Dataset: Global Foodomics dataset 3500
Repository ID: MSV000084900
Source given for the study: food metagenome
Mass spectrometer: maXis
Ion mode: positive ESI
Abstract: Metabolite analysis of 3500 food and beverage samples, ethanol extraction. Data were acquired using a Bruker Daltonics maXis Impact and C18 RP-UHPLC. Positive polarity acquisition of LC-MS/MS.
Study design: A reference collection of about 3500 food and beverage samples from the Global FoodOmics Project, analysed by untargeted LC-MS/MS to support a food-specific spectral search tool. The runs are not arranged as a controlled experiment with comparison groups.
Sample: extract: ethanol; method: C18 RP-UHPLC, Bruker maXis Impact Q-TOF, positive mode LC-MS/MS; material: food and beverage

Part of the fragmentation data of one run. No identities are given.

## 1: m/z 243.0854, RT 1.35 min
major: 123.044, 151.038, 165.054
moderate: 95.048, 105.043
minor: 67.055, 149.024, 152.041, 166.057, 183.066

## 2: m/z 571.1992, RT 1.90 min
major: 265.068, 279.084, 297.094
moderate: 233.042, 266.072, 298.099

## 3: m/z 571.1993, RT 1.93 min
major: 265.068, 279.083, 297.095
moderate: 233.041, 266.071, 280.086, 298.098
minor: 237.074

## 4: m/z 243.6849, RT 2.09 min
major: 95.049, 123.044, 151.038, 165.055
moderate: 96.053, 102.091, 145.048, 152.043, 166.056, 169.048

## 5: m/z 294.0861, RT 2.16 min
major: 151.038, 165.055
moderate: 95.049, 123.043, 152.043, 166.057, 175.040, 193.046, 195.081, 279.082

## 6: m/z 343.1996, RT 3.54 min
major: 143.094, 145.050, 202.107
moderate: 102.091, 123.116, 203.109, 228.125, 243.149, 324.215
minor: 84.079

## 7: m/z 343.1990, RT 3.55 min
major: 145.049, 202.108
moderate: 101.021, 102.089, 123.116, 143.094, 203.112, 324.217
minor: 228.122, 243.144

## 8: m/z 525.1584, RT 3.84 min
major: 265.069, 283.079
moderate: 284.082, 287.050
minor: 266.072

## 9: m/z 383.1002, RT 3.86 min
major: 125.023, 139.038, 175.016, 196.023, 211.060, 212.032, 267.018, 285.027, 299.045, 317.053

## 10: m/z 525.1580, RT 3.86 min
major: 265.068, 283.079
moderate: 284.082
minor: 266.072, 287.050

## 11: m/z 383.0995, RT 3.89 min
major: 125.023, 139.038, 175.016, 177.008, 211.061, 212.034, 225.076, 267.018, 285.028, 317.055

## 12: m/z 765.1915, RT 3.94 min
major: 299.044, 317.054, 491.086, 509.097, 523.112, 524.116, 541.122
moderate: 267.018, 285.029, 542.124

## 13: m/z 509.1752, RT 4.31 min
major: 137.060, 377.092
moderate: 119.049, 138.065, 241.038, 259.048, 317.069, 333.065, 359.083, 378.095

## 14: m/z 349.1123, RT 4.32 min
major: 137.060
moderate: 91.055, 119.050, 138.063, 181.017, 199.028, 229.040, 241.038, 259.049, 317.070

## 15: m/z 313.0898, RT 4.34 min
major: 108.044, 156.011, 156.077
moderate: 92.049, 154.062, 155.069, 157.080, 218.024, 245.103, 311.080

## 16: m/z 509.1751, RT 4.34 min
major: 137.059, 377.090
moderate: 119.049, 138.062, 241.036, 259.052, 317.071, 359.078, 378.097, 407.102

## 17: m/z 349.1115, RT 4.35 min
major: 137.059
moderate: 91.054, 119.049, 181.015, 199.026, 223.026, 229.038, 241.038, 259.048, 317.068

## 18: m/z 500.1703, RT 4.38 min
major: 137.059, 377.090
moderate: 119.049, 138.062, 181.070, 241.039, 259.050, 317.069, 359.082, 378.094

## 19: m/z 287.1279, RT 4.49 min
major: 121.065
moderate: 103.056, 107.048, 122.067, 135.042, 137.058, 151.040, 153.019, 163.039, 165.051

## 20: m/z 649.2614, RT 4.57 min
major: 327.121, 343.115
moderate: 287.056, 328.124, 344.119, 345.131

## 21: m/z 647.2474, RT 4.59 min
major: 327.121, 343.115, 345.131
moderate: 121.064, 287.056, 328.123, 344.119, 346.134

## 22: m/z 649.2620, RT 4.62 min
major: 327.121, 345.131
moderate: 328.125, 346.134
minor: 121.064, 343.113, 347.138

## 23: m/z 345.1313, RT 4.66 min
major: 121.064, 327.120, 345.130
moderate: 103.053, 122.069, 137.060, 165.054, 181.018, 207.063, 328.125

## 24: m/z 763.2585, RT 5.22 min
major: 385.126, 401.121
moderate: 386.128, 402.122, 403.135
minor: 331.081, 369.097, 415.135

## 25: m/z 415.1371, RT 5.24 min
major: 151.075, 415.136
moderate: 137.061, 139.040, 165.051, 173.056, 300.125, 345.099, 346.095, 383.115

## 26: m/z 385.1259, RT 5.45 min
major: 385.127
moderate: 121.064, 265.067
minor: 122.066, 143.048

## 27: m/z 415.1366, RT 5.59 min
major: 139.040, 151.074, 165.057, 347.111, 415.139
moderate: 153.090, 193.049, 193.085, 211.056, 413.132

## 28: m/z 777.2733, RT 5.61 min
major: 385.126, 415.137, 417.152
moderate: 386.127, 413.121, 416.142, 418.154

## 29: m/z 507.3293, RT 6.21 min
major: 195.088, 505.278, 507.330
moderate: 121.065, 137.056, 285.083, 327.253

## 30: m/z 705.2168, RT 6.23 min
major: 705.214
moderate: 463.137, 703.232
minor: 355.184, 357.197, 521.143, 635.179, 644.010, 647.374

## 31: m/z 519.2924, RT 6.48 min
major: 519.294
moderate: 147.119, 235.129, 251.134, 307.152, 517.283, 517.388
minor: 137.058, 291.153, 501.285

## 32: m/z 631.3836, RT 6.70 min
major: 631.381
moderate: 351.214, 407.240
minor: 247.129, 248.142, 281.177, 303.158, 352.217, 408.244, 629.370

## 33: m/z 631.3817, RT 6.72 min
major: 631.382
moderate: 351.214, 407.241
minor: 247.131, 279.231, 299.258, 303.157, 352.221, 408.246, 629.365

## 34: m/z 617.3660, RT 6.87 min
major: 617.366
moderate: 333.203, 389.232, 393.970, 455.988, 475.994, 477.989, 540.006, 558.015
minor: 413.976

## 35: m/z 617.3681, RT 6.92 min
major: 477.991, 540.006, 558.016, 617.366
moderate: 333.204, 393.971, 415.974, 455.988, 475.992, 615.353

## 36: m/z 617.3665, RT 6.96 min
major: 617.367
moderate: 333.205, 477.989, 540.006, 558.017
minor: 389.229, 393.970, 475.993, 591.319, 615.350

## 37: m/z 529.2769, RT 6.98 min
major: 529.279
moderate: 247.130, 249.108, 303.155, 413.272, 527.329
minor: 305.133, 443.345, 526.321, 527.285

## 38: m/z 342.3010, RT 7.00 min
major: 167.085, 195.080, 223.076, 251.071
moderate: 179.085, 196.082, 205.076, 224.080, 233.055, 252.075

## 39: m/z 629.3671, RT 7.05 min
major: 333.205, 335.188, 353.200, 627.351, 629.368
moderate: 317.182, 336.195, 337.234, 354.203, 583.291

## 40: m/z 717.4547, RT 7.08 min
major: 717.454
minor: 333.204, 341.205, 351.211, 367.210, 368.214, 389.229, 407.242, 423.240, 715.443

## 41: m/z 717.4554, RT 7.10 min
major: 717.454
moderate: 715.437
minor: 333.206, 351.215, 367.207, 389.233, 407.234, 423.234, 605.372, 619.382

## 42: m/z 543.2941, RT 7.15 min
major: 543.292
moderate: 247.131, 303.157, 319.151, 475.266
minor: 248.134, 263.125, 281.177, 297.171, 476.274

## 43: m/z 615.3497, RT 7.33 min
major: 317.208, 321.240, 613.370, 615.351
moderate: 318.215, 333.203, 389.231, 419.287, 612.357
minor: 319.224

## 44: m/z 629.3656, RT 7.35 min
major: 629.366
moderate: 333.201, 347.184, 627.350
minor: 334.205, 335.215, 349.201, 389.229, 403.207, 581.308

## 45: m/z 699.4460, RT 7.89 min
major: 699.445
moderate: 333.204, 389.233
minor: 229.142, 261.219, 335.260, 390.231, 613.371, 697.429

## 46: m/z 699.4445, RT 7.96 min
major: 699.444
moderate: 333.202, 389.229
minor: 263.228, 349.197, 350.204, 390.233, 405.225, 613.378, 697.429

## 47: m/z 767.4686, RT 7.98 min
major: 767.469
moderate: 603.422, 604.421
minor: 343.215

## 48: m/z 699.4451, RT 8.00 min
major: 699.445
moderate: 333.203, 389.233
minor: 269.182, 334.205, 390.233, 587.360, 601.368, 602.371, 697.431

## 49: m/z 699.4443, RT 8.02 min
major: 699.444
moderate: 333.204, 389.229
minor: 334.209, 351.256, 390.231, 587.365, 601.368, 696.415, 697.430

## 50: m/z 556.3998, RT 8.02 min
major: 556.399
moderate: 420.348
minor: 137.059, 332.151, 344.332, 376.362, 388.322, 389.327, 421.348, 524.378

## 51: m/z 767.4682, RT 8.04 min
major: 603.424, 767.469
moderate: 604.427, 609.454
minor: 529.417, 610.450, 765.479

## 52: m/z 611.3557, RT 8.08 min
major: 611.355
moderate: 133.086, 177.114, 247.131, 331.192, 387.215, 415.254
minor: 303.155, 332.195, 388.221

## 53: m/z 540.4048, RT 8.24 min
major: 540.404
moderate: 388.320, 420.347, 421.350
minor: 121.064, 316.157, 344.328, 376.356, 389.323, 497.280

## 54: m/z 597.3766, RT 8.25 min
major: 597.377
moderate: 247.130, 303.157, 317.210, 373.236
minor: 281.175, 299.198, 304.161, 309.238, 333.238

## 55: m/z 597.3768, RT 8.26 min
major: 597.376
moderate: 247.131, 303.157, 317.209, 373.234
minor: 248.134, 281.174, 304.159, 333.243, 374.239

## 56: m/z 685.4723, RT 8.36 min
major: 683.450
moderate: 147.043, 184.075, 251.200, 333.203, 353.265, 389.232
minor: 334.205, 485.406, 503.414

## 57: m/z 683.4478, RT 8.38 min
major: 683.450
moderate: 147.045, 251.202, 333.200, 389.231, 485.398, 501.331
minor: 135.118, 149.133, 253.215

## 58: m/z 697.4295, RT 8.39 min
major: 697.429
moderate: 227.130, 387.209, 389.230
minor: 333.209, 507.377, 585.338, 651.389, 695.409

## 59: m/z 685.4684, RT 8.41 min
major: 683.450
moderate: 135.118, 147.046, 184.074, 233.191, 251.201, 389.236, 485.400, 503.409
minor: 467.390

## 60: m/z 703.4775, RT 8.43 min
major: 703.474
moderate: 184.072, 233.190, 335.218, 391.244, 392.259, 485.401, 503.400, 701.457
minor: 215.175

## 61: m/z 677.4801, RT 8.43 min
major: 184.073, 677.483
minor: 185.076

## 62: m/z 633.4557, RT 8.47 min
major: 633.454
moderate: 631.458

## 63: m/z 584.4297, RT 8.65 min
major: 584.430
moderate: 416.353, 448.379
minor: 137.061, 372.359, 417.354, 449.380, 552.412, 558.014

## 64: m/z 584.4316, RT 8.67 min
major: 584.431
moderate: 448.376
minor: 137.059, 449.387, 558.020

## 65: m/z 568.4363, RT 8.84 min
major: 568.436
moderate: 448.380
minor: 121.064, 316.155, 372.364, 404.387, 416.355, 417.359, 449.381, 536.410

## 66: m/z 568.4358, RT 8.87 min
major: 568.437
moderate: 448.379
minor: 121.065, 316.156, 372.363, 404.396, 416.354, 417.356, 449.383, 536.410

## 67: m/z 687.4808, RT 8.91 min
major: 687.481
moderate: 184.073, 335.221, 391.249, 685.463
minor: 336.223, 684.457

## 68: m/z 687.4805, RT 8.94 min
major: 687.481
moderate: 184.072, 335.216, 685.461
minor: 392.253

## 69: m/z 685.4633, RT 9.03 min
major: 685.467
moderate: 317.208, 335.221, 373.237, 391.249
minor: 184.069, 318.214, 336.228, 683.446

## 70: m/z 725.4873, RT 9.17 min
major: 281.175, 339.289, 545.421, 546.421
moderate: 147.115, 161.132, 207.139, 282.178, 340.292, 547.426

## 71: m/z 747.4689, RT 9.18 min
major: 747.466
moderate: 465.213, 523.328
minor: 184.071, 339.293, 524.330, 577.520, 689.512

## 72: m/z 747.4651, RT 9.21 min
major: 747.466
moderate: 465.204, 523.321
minor: 313.373, 466.210, 689.493

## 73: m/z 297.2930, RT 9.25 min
major: 256.263
moderate: 102.092, 238.252, 257.268

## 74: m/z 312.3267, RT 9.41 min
major: 312.326
moderate: 88.077

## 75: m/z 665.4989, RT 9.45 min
major: 665.497
moderate: 353.233, 409.258, 622.030

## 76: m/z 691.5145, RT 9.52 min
major: 691.512
moderate: 184.072, 353.227, 409.255, 689.494
minor: 331.212, 339.284, 447.290, 563.386, 587.406

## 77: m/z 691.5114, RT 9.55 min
major: 691.511
moderate: 184.072, 227.128, 353.231, 505.345, 689.497
minor: 409.255, 549.495, 550.489

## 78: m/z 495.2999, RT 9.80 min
major: 495.301
minor: 242.285

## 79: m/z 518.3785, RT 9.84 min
major: 270.315, 361.191, 417.258
moderate: 305.132

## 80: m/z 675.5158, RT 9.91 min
major: 675.516
moderate: 184.072, 321.238, 575.510, 576.502, 673.498

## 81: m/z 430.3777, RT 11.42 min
major: 165.090, 430.378
moderate: 137.094, 149.095, 163.110, 164.083, 166.096, 177.091, 191.107, 205.126

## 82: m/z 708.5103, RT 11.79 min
major: 495.265, 496.271, 551.330, 552.332, 607.390, 608.396, 663.454, 664.457
moderate: 609.402, 665.463

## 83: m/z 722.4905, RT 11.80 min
major: 495.267, 551.327, 552.332, 607.390, 608.394, 663.453, 664.459, 685.436
moderate: 439.203, 496.272

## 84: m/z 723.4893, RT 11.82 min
major: 495.265, 496.269, 551.329, 552.333, 607.388, 608.392, 663.455, 664.455, 685.437, 686.446
